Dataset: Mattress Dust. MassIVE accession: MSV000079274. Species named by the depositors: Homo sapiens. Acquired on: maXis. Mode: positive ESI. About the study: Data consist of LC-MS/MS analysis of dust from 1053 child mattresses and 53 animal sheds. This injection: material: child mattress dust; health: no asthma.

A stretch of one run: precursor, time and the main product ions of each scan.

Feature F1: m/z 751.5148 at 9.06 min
751.514 ... 100.0

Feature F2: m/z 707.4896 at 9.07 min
707.489 ... 100.0

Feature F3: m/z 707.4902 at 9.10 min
707.388 ... 0.7; 707.490 ... 100.0

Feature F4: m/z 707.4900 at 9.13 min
707.489 ... 100.0

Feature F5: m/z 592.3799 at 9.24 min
133.085 ... 12.0; 144.079 ... 4.9; 166.086 ... 4.2; 177.115 ... 6.0; 210.116 ... 4.8; 221.141 ... 4.0; 377.214 ... 6.1; 592.377 ... 100.0

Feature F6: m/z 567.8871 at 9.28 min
133.089 ... 41.7; 144.076 ... 44.0; 177.112 ... 100.0; 221.139 ... 42.8; 333.188 ... 74.8; 377.206 ... 30.3

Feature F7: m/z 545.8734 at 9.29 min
133.086 ... 98.0; 144.076 ... 59.0; 177.111 ... 100.0; 188.103 ... 55.9; 199.090 ... 30.5; 221.141 ... 38.8; 333.189 ... 42.1; 334.195 ... 27.0;
375.200 ... 35.2; 377.213 ... 42.9; 525.293 ... 23.7

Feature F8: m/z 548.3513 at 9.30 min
133.085 ... 3.4; 144.076 ... 3.0; 166.088 ... 4.8; 177.110 ... 3.8; 188.099 ... 4.0; 243.120 ... 2.9; 333.185 ... 4.2; 377.211 ... 5.4;
421.234 ... 3.4; 546.344 ... 3.0; 546.400 ... 4.2; 548.352 ... 100.0

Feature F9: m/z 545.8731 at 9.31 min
133.087 ... 94.1; 144.075 ... 64.7; 166.087 ... 34.6; 177.115 ... 100.0; 210.114 ... 68.9; 221.138 ... 69.3; 333.184 ... 94.8; 377.215 ... 39.2;
457.306 ... 46.7; 525.279 ... 43.8

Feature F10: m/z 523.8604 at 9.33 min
133.087 ... 100.0; 144.076 ... 45.1; 166.089 ... 45.6; 177.112 ... 40.6; 178.121 ... 15.1; 188.106 ... 28.1; 221.139 ... 18.1; 283.262 ... 18.1;
333.190 ... 35.7; 377.211 ... 27.4; 419.228 ... 27.9; 463.250 ... 15.7

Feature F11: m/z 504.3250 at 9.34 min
133.086 ... 3.5; 144.078 ... 2.2; 166.086 ... 2.3; 177.112 ... 4.5; 210.115 ... 1.9; 221.138 ... 2.4; 289.162 ... 1.7; 333.184 ... 5.7;
334.188 ... 2.0; 377.216 ... 2.9; 385.255 ... 1.7; 421.240 ... 2.6; 501.319 ... 1.9; 501.373 ... 3.4; 501.813 ... 2.2; 502.366 ... 1.8;
504.325 ... 100.0

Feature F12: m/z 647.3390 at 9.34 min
527.387 ... 5.5; 528.394 ... 1.9; 647.338 ... 100.0

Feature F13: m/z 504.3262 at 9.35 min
133.087 ... 3.8; 144.079 ... 3.5; 166.088 ... 5.6; 177.110 ... 4.0; 188.099 ... 2.4; 221.142 ... 2.8; 289.162 ... 2.3; 305.156 ... 1.9;
333.185 ... 5.2; 334.190 ... 3.1; 375.190 ... 3.1; 377.216 ... 4.6; 427.300 ... 2.2; 481.262 ... 3.6; 501.322 ... 2.0; 501.369 ... 2.0;
501.815 ... 3.6; 504.325 ... 100.0

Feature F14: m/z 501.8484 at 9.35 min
124.080 ... 27.1; 133.088 ... 100.0; 144.079 ... 27.5; 166.089 ... 29.1; 177.113 ... 60.5; 188.103 ... 23.9; 199.094 ... 18.8; 210.118 ... 21.5;
221.140 ... 32.5; 289.159 ... 35.4; 333.187 ... 44.0; 375.203 ... 41.8; 377.214 ... 58.2; 413.281 ... 31.1; 421.244 ... 18.7; 427.296 ... 22.8;
428.313 ... 21.4; 458.317 ... 27.3; 463.244 ... 30.7; 481.255 ... 30.0

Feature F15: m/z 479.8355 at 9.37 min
133.087 ... 100.0; 144.079 ... 43.9; 166.087 ... 45.6; 177.112 ... 57.8; 178.115 ... 22.1; 188.103 ... 24.7; 221.138 ... 29.9; 289.161 ... 36.8;
331.171 ... 30.8; 333.190 ... 31.0; 375.203 ... 21.9; 377.211 ... 51.6; 378.218 ... 37.5; 413.287 ... 21.9; 419.221 ... 23.3; 421.234 ... 33.3;
427.303 ... 21.2

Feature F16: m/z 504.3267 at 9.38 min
133.085 ... 7.8; 144.077 ... 7.0; 177.111 ... 4.7; 221.143 ... 4.4; 333.181 ... 9.3; 377.212 ... 6.4; 501.378 ... 5.5; 504.324 ... 100.0

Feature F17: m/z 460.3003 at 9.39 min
166.094 ... 5.3; 177.111 ... 12.0; 289.160 ... 4.5; 377.212 ... 5.8; 437.232 ... 4.2; 457.285 ... 5.4; 457.779 ... 4.6; 460.298 ... 100.0

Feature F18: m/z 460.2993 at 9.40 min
133.086 ... 5.2; 144.077 ... 8.9; 177.109 ... 5.0; 289.160 ... 6.0; 377.216 ... 4.8; 437.223 ... 9.9; 457.299 ... 4.4; 457.341 ... 3.8;
457.791 ... 5.6; 460.299 ... 100.0

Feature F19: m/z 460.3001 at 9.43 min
133.086 ... 7.5; 177.110 ... 9.2; 377.204 ... 6.4; 460.298 ... 100.0

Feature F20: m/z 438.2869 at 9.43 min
177.116 ... 15.2; 438.287 ... 100.0

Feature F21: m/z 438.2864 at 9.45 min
437.237 ... 14.5; 438.286 ... 100.0; 438.785 ... 56.6

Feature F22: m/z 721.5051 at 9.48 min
133.086 ... 3.7; 721.503 ... 100.0

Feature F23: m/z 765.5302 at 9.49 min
765.530 ... 100.0

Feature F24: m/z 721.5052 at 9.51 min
133.087 ... 3.6; 721.506 ... 100.0

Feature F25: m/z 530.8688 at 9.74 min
102.069 ... 30.5; 133.086 ... 72.3; 144.077 ... 59.3; 166.092 ... 69.1; 177.112 ... 100.0; 221.139 ... 30.3; 289.161 ... 38.1; 333.186 ... 29.9;
421.244 ... 23.7; 443.289 ... 28.8; 481.267 ... 37.5; 525.290 ... 29.0; 529.362 ... 35.4

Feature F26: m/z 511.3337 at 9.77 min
133.088 ... 8.3; 144.079 ... 5.5; 166.087 ... 4.4; 177.116 ... 5.4; 188.107 ... 5.2; 333.188 ... 13.3; 377.215 ... 12.9; 481.272 ... 5.2;
511.333 ... 100.0

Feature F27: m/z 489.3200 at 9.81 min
133.087 ... 11.0; 177.108 ... 9.0; 363.169 ... 6.7; 421.235 ... 9.3; 463.249 ... 6.4; 481.262 ... 7.4; 487.371 ... 6.5; 489.318 ... 100.0

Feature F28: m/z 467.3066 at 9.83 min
133.085 ... 14.2; 144.078 ... 15.3; 177.110 ... 8.1; 467.306 ... 100.0

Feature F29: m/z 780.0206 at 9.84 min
124.082 ... 19.5; 133.087 ... 85.9; 144.077 ... 70.8; 166.091 ... 48.0; 177.110 ... 100.0; 178.113 ... 17.4; 179.095 ... 18.6; 188.103 ... 43.7;
219.121 ... 21.5; 221.139 ... 30.8; 289.162 ... 19.5; 322.239 ... 17.6; 333.191 ... 28.5; 344.253 ... 24.9; 377.216 ... 23.9; 421.238 ... 44.1;
701.380 ... 17.0

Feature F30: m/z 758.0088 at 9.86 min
133.087 ... 66.6; 144.078 ... 38.9; 155.099 ... 14.4; 166.091 ... 57.7; 177.111 ... 100.0; 188.102 ... 29.5; 210.116 ... 30.8; 221.138 ... 32.1;
232.131 ... 15.5; 254.138 ... 16.8; 300.227 ... 14.6; 309.193 ... 14.6; 333.191 ... 21.7; 334.196 ... 17.5; 377.212 ... 36.3; 413.292 ... 17.6;
421.245 ... 32.1; 441.322 ... 17.2; 471.324 ... 14.7; 499.359 ... 17.1; 701.401 ... 15.4; 758.015 ... 25.2
